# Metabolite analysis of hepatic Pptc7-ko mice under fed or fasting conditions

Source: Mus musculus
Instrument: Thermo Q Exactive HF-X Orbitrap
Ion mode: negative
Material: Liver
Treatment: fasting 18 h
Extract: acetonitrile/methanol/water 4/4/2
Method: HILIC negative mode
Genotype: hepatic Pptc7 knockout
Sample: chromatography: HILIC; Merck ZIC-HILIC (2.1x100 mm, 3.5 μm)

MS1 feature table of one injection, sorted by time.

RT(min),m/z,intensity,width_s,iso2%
10.73,421.5390,9.6e5,4,-
10.74,393.5410,2.0e6,4,-
10.74,808.0639,9.2e5,4,-
10.74,313.1128,8.8e5,4,-
10.74,376.1067,6.2e5,5,-
10.75,99.0441,2.8e6,4,-
10.75,143.0339,2.3e6,4,-
10.76,260.9706,2.4e6,2,-
10.76,319.0265,1.5e6,5,-
10.76,224.0406,1.4e6,3,-
10.76,216.0507,1.2e6,3,-
10.76,303.0519,6.5e5,5,-
10.77,134.8935,2.4e6,4,38
10.77,253.0495,1.5e6,4,-
10.77,211.0371,1.4e6,3,-
10.77,239.0339,8.7e5,4,-
10.77,123.9010,7.4e5,12,-
10.77,133.3896,7.0e5,3,-
10.77,132.6374,6.8e5,4,-
10.77,289.0157,5.6e5,4,-
10.77,71.0128,4.9e6,7,-
10.77,72.9920,2.9e6,6,-
10.77,275.0215,8.0e5,4,-
10.78,535.0372,2.4e6,4,-
10.78,232.9388,1.4e6,5,-
10.78,331.9476,6.4e5,4,-
10.79,146.9649,2.7e6,4,-
10.79,208.9339,2.1e6,4,-
10.79,292.8913,2.0e6,7,-
10.79,217.9912,1.2e6,3,-
10.79,286.9117,5.7e5,3,-
10.79,130.0615,5.6e5,3,-
10.79,384.9565,5.3e5,3,-
10.80,235.9532,4.7e6,4,-
10.80,310.9019,2.3e6,6,-
10.80,313.9306,1.8e6,3,-
10.80,292.9457,1.4e6,6,-
10.80,370.8685,1.1e6,4,19
10.80,91.0291,1.0e6,4,-
10.80,210.9310,1.0e6,4,-
10.80,90.0267,5.5e5,8,-
10.80,311.9013,5.4e5,5,-
10.81,308.9917,2.0e6,6,-
10.81,336.8983,1.3e6,6,18
10.81,154.8758,7.3e5,6,-
10.81,133.4699,5.2e5,7,-
10.82,236.9875,5.0e6,8,-
10.82,235.9912,1.4e6,3,-
10.82,317.1350,1.1e6,3,-
10.82,300.1086,9.8e5,3,-
10.82,444.9232,6.8e5,5,-
10.82,144.0769,6.5e5,4,-
10.82,348.9352,6.3e5,4,-
10.82,426.9126,5.9e5,7,-
10.82,122.9747,5.7e5,2,-
10.83,180.9899,3.2e6,3,-
10.83,314.9650,2.2e6,4,-
10.83,173.0811,1.3e6,5,-
10.83,258.9678,1.2e6,4,-
10.83,78.9580,1.0e6,4,-
10.83,336.9451,1.0e6,3,-
10.83,105.0183,6.0e5,6,-
10.83,187.0967,5.7e5,5,-
10.84,207.9551,2.5e6,3,-
10.84,195.9051,1.3e6,8,-
10.84,204.9982,6.8e5,4,-
10.85,316.1762,1.2e6,5,-
10.85,113.0346,9.7e5,4,-
10.85,145.0497,7.9e5,16,-
10.85,332.0807,7.0e5,4,-
10.85,279.0543,5.3e5,3,-
10.86,170.0118,2.6e6,4,-
10.86,643.0250,2.2e6,3,-
10.86,156.0266,2.0e6,4,-
10.86,272.8830,2.0e6,6,-
10.86,231.0983,1.3e6,7,-
10.86,228.0484,1.2e6,6,-
10.86,247.9897,9.5e5,4,-
10.86,593.0436,9.4e5,3,-
10.86,306.1192,9.3e5,3,-
10.86,183.9700,9.0e5,5,-
10.86,278.0878,8.7e5,4,-
10.86,721.0023,8.4e5,3,-
10.86,397.9880,7.4e5,5,-
10.86,574.0590,7.0e5,4,-
10.86,564.1791,6.3e5,4,-
10.86,603.0038,6.2e5,4,-
10.86,272.0540,6.0e5,5,-
10.86,174.0400,5.9e5,5,-
10.86,576.0327,5.4e5,3,-
10.87,279.0719,1.9e6,4,-
10.87,221.0662,1.6e6,4,-
10.87,422.0870,1.3e6,3,-
10.87,136.9636,1.2e6,3,-
10.87,159.0288,1.1e6,5,-
10.87,245.9707,1.0e6,6,-
10.87,216.0507,9.2e5,4,-
10.87,462.0313,7.1e5,3,-
10.88,168.0269,2.8e6,6,-
10.88,147.0419,1.7e6,4,-
10.88,315.0808,1.5e6,4,-
10.88,320.0108,1.1e6,6,-
10.88,613.1398,1.1e6,5,-
10.88,309.0827,8.8e5,3,-
10.88,485.1015,8.5e5,4,-
10.88,247.0933,7.2e5,4,-
10.88,172.0606,6.7e5,4,-
10.89,115.0390,3.1e6,5,-
10.89,335.0647,9.8e5,4,-
10.89,133.0429,7.3e5,5,-
10.90,254.9909,3.2e6,5,-
10.90,91.0291,9.8e5,3,-
10.90,406.0921,8.6e5,3,-
10.90,809.1561,6.6e5,3,-
10.90,624.5658,5.4e5,2,-
10.91,394.1260,1.7e6,4,-
10.91,265.0564,1.3e6,4,-
10.91,114.0187,9.4e5,7,-
10.91,186.0376,7.5e5,5,-
10.91,836.0669,6.0e5,3,-
10.91,84.9501,3.9e6,9,-
10.91,355.0879,2.4e6,4,-
10.91,71.0128,2.4e6,4,-
10.91,662.6035,2.1e6,3,-
10.91,133.1112,1.6e6,4,-
10.91,88.9870,8.5e5,7,-
10.91,116.9819,6.9e5,8,-
10.92,96.9751,1.8e6,6,-
10.92,267.0655,1.1e6,5,-
10.92,562.0355,6.8e5,3,-
10.93,254.9814,2.3e6,4,-
10.93,380.1016,1.1e6,3,-
10.93,231.0870,8.2e5,3,-
10.93,661.0740,7.1e5,5,-
10.93,96.9680,6.8e5,7,-
10.93,479.0932,6.6e5,5,-
10.94,350.0911,4.9e6,4,-
10.94,209.0297,1.5e6,14,-
10.95,352.0706,8.3e5,4,-
10.95,171.0056,5.4e5,5,-
10.96,258.0381,2.5e6,5,-
10.96,211.0008,8.8e5,4,-
10.96,349.0435,7.7e5,4,-
10.97,715.1008,3.2e6,3,-
10.97,78.9579,3.0e6,4,-
10.97,450.0287,1.6e6,4,-
10.97,554.1360,1.5e6,4,-
10.97,346.3995,1.4e6,3,-
10.97,344.4787,1.2e6,3,-
10.97,372.0513,1.1e6,4,-
10.97,409.0507,8.9e5,3,-
10.97,344.1412,7.2e5,4,-
10.97,444.0322,6.7e5,3,-
10.97,344.4899,6.6e5,3,-
10.97,653.1397,6.0e5,6,-
10.98,134.0461,3.2e6,7,-
10.98,345.7181,1.7e6,3,-
10.98,368.0376,1.4e6,5,-
10.98,480.0775,1.1e6,5,-
10.98,96.9685,1.0e6,4,-
10.98,343.1009,6.2e5,3,-
10.99,621.0376,3.8e6,3,-
10.99,135.0289,3.3e6,15,-
10.99,343.0208,1.7e6,4,-
10.99,267.0540,9.1e5,4,-
10.99,321.1298,6.7e5,4,-
10.99,341.0907,5.6e5,3,-
11.00,445.9806,4.8e6,5,-
11.00,120.9702,4.1e6,2,-
11.00,175.0352,4.1e6,3,-
11.00,698.1612,3.6e6,3,-
11.00,753.0860,2.4e6,5,-
11.00,310.0147,1.9e6,3,-
11.00,346.4810,1.5e6,5,-
11.00,287.1359,1.0e6,3,-
11.00,687.0505,7.3e5,4,-
11.00,402.9943,6.1e5,3,-
11.00,235.0389,6.0e5,4,-
11.00,207.0141,5.7e5,10,-
11.00,208.0279,5.6e5,4,-
11.00,217.0712,7.4e5,3,-
11.00,389.0785,6.9e5,2,-
11.00,246.0802,5.9e5,3,-
11.00,393.0714,5.5e5,3,-
11.01,235.9532,4.6e6,3,-
11.01,173.0559,4.2e6,6,-
11.01,331.1258,2.9e6,4,-
11.01,306.0653,2.2e6,3,-
11.01,520.0209,2.0e6,6,-
11.01,579.9874,1.5e6,3,-
11.01,597.9984,1.2e6,2,-
11.01,419.0133,7.6e5,3,-
11.01,365.0514,5.9e5,8,-
11.01,152.9950,5.5e5,3,-
11.01,130.9564,5.5e5,4,-
11.01,76.9689,5.3e5,11,-
11.02,208.9340,2.5e6,2,-
11.02,370.8683,2.2e6,3,16
11.02,467.0906,1.4e6,4,-
11.02,210.9310,1.2e6,2,-
11.02,146.9650,1.1e6,4,-
11.02,313.9307,9.7e5,2,-
11.02,273.8829,8.0e5,5,-
11.02,401.0157,6.2e5,4,-
11.02,316.1034,5.5e5,6,-
11.02,256.9190,5.3e5,2,-
11.02,322.0597,5.2e5,4,-
11.03,292.8913,4.9e6,3,-
11.03,236.9875,3.9e6,4,-
11.03,272.8830,3.7e6,4,-
11.03,116.9275,3.6e6,4,-
11.03,134.8936,1.9e6,4,-
11.03,449.0651,1.9e6,2,-
11.03,293.8908,1.2e6,3,-
11.03,235.9912,1.2e6,4,-
11.03,314.9652,9.3e5,4,-
11.03,523.9577,8.2e5,5,-
11.03,264.1087,6.7e5,4,-
11.03,136.8907,5.5e5,5,-
11.04,195.9051,4.7e6,4,-
11.04,233.9238,4.0e6,5,6
11.04,444.0228,3.5e6,4,-
11.04,234.9211,2.9e6,5,-
11.04,304.1147,2.5e6,4,-
11.04,183.0056,2.4e6,3,-
11.04,178.9624,2.0e6,4,-
11.04,88.9870,2.0e6,3,-
11.04,192.9107,1.7e6,4,-
11.04,196.9026,1.5e6,4,-
11.04,272.9214,1.3e6,4,-
11.04,343.0907,1.2e6,4,-
11.04,271.9247,1.2e6,4,-
11.04,318.1191,9.6e5,4,-
11.04,135.9700,8.5e5,37,-
11.04,293.9452,8.2e5,3,-
11.04,335.9017,7.0e5,4,-
11.04,294.8879,7.0e5,4,-
11.04,466.0049,7.0e5,3,-
11.05,175.9361,4.4e6,3,-
11.05,97.9584,3.4e6,4,-
11.05,348.9023,3.3e6,4,15
11.05,260.9834,1.8e6,3,-
11.05,322.0443,1.1e6,4,-
11.05,156.9260,9.6e5,3,-
11.05,295.0490,9.6e5,4,-
11.05,294.9421,5.3e5,4,-
11.05,420.1079,5.2e5,4,-
11.06,495.1012,3.3e6,4,-
11.06,131.0815,3.0e6,2,-
11.06,430.0771,2.2e6,3,-
11.06,218.9438,6.5e5,3,-
11.07,254.9109,3.4e6,4,-
11.07,253.9139,3.3e6,4,-
11.07,79.9563,2.2e6,4,-
11.07,426.8796,6.4e5,4,-
11.07,196.9226,5.8e5,3,-
11.08,280.0106,4.3e6,4,-
11.08,330.8919,4.0e6,4,15
11.08,98.0600,2.7e6,3,-
11.08,216.9089,2.3e6,3,-
11.08,312.8813,9.9e5,2,-
11.08,415.0660,9.3e5,3,-
11.08,408.8693,7.4e5,4,-
11.08,390.8585,5.5e5,3,-
11.09,358.0363,4.0e6,3,-
11.09,283.0490,3.1e6,4,-
11.09,317.0987,2.7e6,3,-
11.09,332.1098,2.6e6,5,-
11.09,129.0183,2.4e6,5,-
11.09,220.0277,1.4e6,5,-
11.09,536.0685,1.1e6,3,-
11.09,258.0289,1.1e6,3,-
11.09,85.0284,1.1e6,3,-
11.09,339.0752,1.1e6,6,-
11.09,197.9856,9.7e5,5,-
11.09,301.9926,8.0e5,3,-
11.09,215.9964,6.1e5,5,-
11.09,351.1050,5.8e5,3,-
11.09,274.9995,5.3e5,2,-
11.10,271.0570,5.0e6,4,-
11.10,334.0265,2.4e6,5,-
11.10,303.0832,2.3e6,4,-
11.10,259.9866,1.6e6,5,-
11.10,439.5659,1.6e6,3,-
11.10,214.0480,1.4e6,4,-
11.10,412.0038,1.3e6,4,-
11.10,197.0215,1.2e6,4,-
11.10,202.0172,1.2e6,5,-
11.10,436.0134,1.1e6,2,-
11.10,198.0167,9.7e5,5,-
11.10,219.0505,7.8e5,4,-
11.10,264.0352,6.1e5,5,-
11.10,242.0642,5.7e5,5,-
11.11,98.0601,3.8e6,2,-
11.11,343.1119,3.5e6,4,-
11.11,235.9532,3.3e6,4,-
11.11,161.0577,2.8e6,4,-
11.11,157.0133,1.8e6,4,-
11.11,365.0938,9.2e5,3,-
11.11,223.0566,7.5e5,3,-
11.11,143.0339,6.7e5,5,-
11.11,335.1569,6.3e5,2,-
11.11,160.6638,6.3e5,4,-
11.11,96.0444,5.7e5,4,-
11.11,160.5574,5.7e5,3,-
11.11,155.0453,5.4e5,5,-
11.12,189.0761,1.2e6,5,-
11.12,332.1711,1.2e6,5,-
11.12,171.0402,8.1e5,6,-
11.12,96.0081,5.9e5,5,-
11.13,203.0667,2.1e6,4,-
11.13,302.1605,5.4e5,5,-
11.14,506.0791,1.1e6,4,-
11.14,185.0559,6.6e5,4,-
11.14,275.0232,6.4e5,3,-
11.14,159.0653,5.2e5,6,-
11.15,114.9320,3.9e6,3,-
11.15,613.1032,7.1e5,3,-
11.15,113.9356,6.9e5,2,-
11.15,274.0927,6.1e5,4,-
11.15,432.5126,5.4e5,2,-
11.16,496.9937,4.8e6,3,8
11.16,420.9956,4.2e6,3,-
11.16,588.0749,4.1e6,3,-
11.16,345.0101,3.9e6,3,-
11.16,322.6527,2.4e6,4,-
11.16,556.9607,1.8e6,3,13
11.16,669.0466,1.8e6,2,-
11.16,574.9711,1.7e6,3,-
11.16,405.0314,1.5e6,3,-
11.16,280.0227,1.5e6,3,-
11.16,748.9877,1.4e6,2,-
11.16,323.3986,1.3e6,4,-
11.16,427.0015,1.2e6,3,-
11.16,457.0500,1.1e6,2,-
11.16,670.0920,9.7e5,3,-
11.16,766.9986,9.3e5,2,-
11.16,323.4111,8.9e5,3,-
11.16,211.0006,8.2e5,3,-
11.16,422.5289,8.2e5,4,-
11.16,111.0188,7.2e5,7,-
11.16,400.4860,7.2e5,3,-
11.16,652.9481,6.6e5,2,-
11.16,243.0272,6.6e5,3,-
11.16,413.0230,6.4e5,2,-
11.16,285.0277,6.0e5,3,-
11.16,349.0252,5.9e5,4,-
11.16,360.9843,5.6e5,2,-
11.17,500.9310,4.7e6,4,8
11.17,269.0334,2.8e6,5,-
11.17,504.9796,1.9e6,3,-
11.17,671.0085,1.1e6,2,-
11.17,689.0206,9.8e5,3,-
11.17,582.9566,6.8e5,3,-
11.18,420.9594,8.0e5,3,-
11.18,207.0140,5.5e5,12,-
11.18,554.9544,4.1e6,3,-
11.18,188.0557,1.7e6,9,-
11.18,284.9501,1.6e6,3,-
11.18,440.9048,7.1e5,4,-
11.18,279.5663,6.9e5,5,-
11.18,370.9131,6.0e5,3,-
11.18,572.9651,5.8e5,3,-
11.18,536.9436,5.6e5,3,-
11.18,476.9768,5.5e5,3,-
11.18,262.0566,5.2e5,6,-
11.19,189.9613,4.8e6,3,-
11.19,210.9099,4.1e6,3,-
11.19,362.9277,3.7e6,4,11
11.19,344.9171,2.6e6,4,-
11.19,326.9062,2.2e6,4,-
11.19,222.9773,2.1e6,3,-
11.19,492.0664,2.0e6,3,-
11.19,166.0171,1.9e6,6,-
11.19,386.9831,1.9e6,4,-
11.19,140.9602,1.9e6,3,-
11.19,267.9390,1.7e6,3,-
11.19,313.0597,1.5e6,4,-
11.19,268.9364,1.4e6,4,-
11.19,131.0452,1.4e6,4,-
11.19,420.8885,1.1e6,2,-
11.19,264.9336,1.0e6,3,-
11.19,156.9354,9.2e5,4,-
11.19,170.9511,8.3e5,3,-
11.19,622.9911,8.0e5,3,-
11.19,289.8874,7.6e5,3,-
11.19,196.8942,7.4e5,4,-
11.19,276.9311,7.0e5,10,-
11.19,296.0441,6.8e5,3,-
11.19,176.9328,6.0e5,4,-
11.19,211.9100,5.8e5,3,-
11.19,283.9437,5.3e5,2,-
11.19,366.8649,5.2e5,3,-
11.20,290.0880,3.8e6,4,-
11.20,386.0334,3.6e6,4,7
11.20,340.9963,2.3e6,3,-
11.20,252.9145,2.0e6,4,-
11.20,152.0014,1.3e6,6,-
11.20,734.9825,1.3e6,3,-
11.20,200.9931,1.3e6,3,-
